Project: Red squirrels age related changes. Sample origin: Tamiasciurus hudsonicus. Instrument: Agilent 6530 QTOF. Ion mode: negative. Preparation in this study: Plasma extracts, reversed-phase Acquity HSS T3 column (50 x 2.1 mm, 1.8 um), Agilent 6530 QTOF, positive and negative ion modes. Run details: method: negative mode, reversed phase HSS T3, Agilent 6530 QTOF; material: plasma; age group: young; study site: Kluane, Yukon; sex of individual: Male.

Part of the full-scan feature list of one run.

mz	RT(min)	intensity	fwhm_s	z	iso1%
285.062	4.10	5.9e5	11	1	13
571.132	4.10	2.1e5	4	1	26
593.113	4.10	3.3e4	5	1	28
409.927	4.10	1.1e4	5	1	15
162.838	4.14	1.1e4	6	-	-
160.841	4.14	1.1e4	17	-	-
190.054	4.18	1.4e4	7	1	11
269.066	4.35	1.0e5	10	1	14
197.043	4.47	1.3e4	10	-	-
129.056	4.48	3.1e5	9	1	7
242.997	4.72	1.4e4	14	1	12
197.043	4.87	1.5e4	11	-	-
129.056	4.88	4.4e5	8	1	6
178.051	4.93	1.3e5	6	1	11
137.024	5.18	1.1e4	7	1	10
137.037	5.46	3.2e4	5	1	9
205.025	5.47	1.8e4	6	1	12
194.996	5.47	1.1e4	5	1	9
297.064	5.47	1.0e4	5	1	15
131.071	5.66	6.6e4	5	1	6
192.067	5.76	1.9e5	5	1	11
168.989	5.76	3.1e4	8	1	3
299.077	5.76	3.1e4	7	1	16
260.054	5.76	1.3e4	6	1	13
212.979	5.77	4.5e4	8	1	4
159.066	5.87	2.1e4	5	1	10
165.019	5.90	2.7e4	6	1	11
131.071	6.32	1.7e4	6	1	8
231.077	6.44	2.0e4	5	1	15
361.129	6.49	2.1e4	5	1	22
131.071	6.55	2.6e4	6	1	7
249.088	6.60	1.2e4	6	1	17
165.055	6.66	1.7e4	5	1	13
345.134	6.74	2.8e4	5	1	22
172.098	6.97	1.2e4	5	1	11
112.986	7.03	1.5e4	294	-	-
165.055	7.23	2.1e4	6	1	10
172.098	7.34	6.7e4	5	1	9
345.135	7.55	7.7e4	5	1	21
165.032	7.64	1.1e4	6	1	13
206.082	7.87	2.7e4	5	-	-
295.082	8.00	2.0e4	5	1	17
245.093	8.10	2.5e4	5	1	16
137.024	8.41	4.5e4	8	1	8
173.082	8.45	5.7e4	5	1	9
403.094	8.61	1.1e4	4	1	20
816.143	8.65	1.2e4	7	1	46
691.278	8.65	2.1e6	5	1	45
691.501	8.65	1.6e5	4	-	-
345.135	8.66	1.5e6	6	1	21
713.260	8.66	2.0e5	6	1	41
381.112	8.66	1.3e5	7	1	20
505.977	8.67	1.4e4	7	1	26
413.122	8.70	4.0e4	9	1	22
311.093	8.81	5.3e4	6	1	19
382.151	9.06	3.2e4	5	-	-
347.151	9.07	2.3e5	5	1	20
695.308	9.07	3.4e4	3	1	44
383.132	9.07	3.1e4	5	1	22
415.138	9.07	1.9e4	5	1	22
309.077	9.57	1.2e4	6	1	22
179.035	10.66	3.4e4	6	1	10
187.098	10.95	2.3e5	5	1	10
209.079	10.96	2.0e4	5	1	12
665.286	11.36	1.9e4	4	2	66
159.102	11.92	2.5e4	5	1	9
157.087	12.27	2.2e4	9	1	9
199.097	12.32	1.6e4	5	1	14
201.113	13.17	1.4e4	5	1	12
159.102	13.28	5.3e4	5	1	10
966.001	13.57	3.0e4	2	1	19
119.036	13.57	1.7e4	2	1	5
411.239	13.57	1.1e4	5	1	27
955.972	13.57	1.1e4	3	1	20
395.163	13.59	1.4e4	5	1	27
407.208	14.03	1.3e5	5	1	22
397.179	14.03	6.7e4	6	1	23
229.145	14.08	2.1e4	6	1	17
451.198	14.69	1.2e4	5	1	26
215.129	15.09	1.7e4	5	1	12
229.144	15.21	1.3e4	5	1	13
360.239	15.32	1.1e4	6	1	27
514.284	15.76	1.3e4	7	1	32
253.144	15.93	1.2e4	5	1	17
242.176	15.99	2.0e4	5	1	15
307.061	16.04	2.3e4	26	-	-
185.118	16.05	4.2e4	5	1	11
491.302	16.34	1.2e4	5	1	33
455.229	16.51	2.4e4	5	1	24
187.134	16.53	2.3e4	5	1	12
369.228	16.67	1.1e4	27	1	25
329.233	16.94	2.0e4	5	1	21
343.177	17.00	2.9e4	5	1	20
187.134	17.49	7.1e4	6	1	11
194.082	17.53	5.3e4	6	1	11
293.176	17.58	2.0e4	5	1	20
388.271	17.60	1.8e4	6	1	25
551.322	18.02	1.1e4	5	1	33
541.336	18.03	1.5e4	4	1	28
213.149	18.30	2.2e4	5	1	14
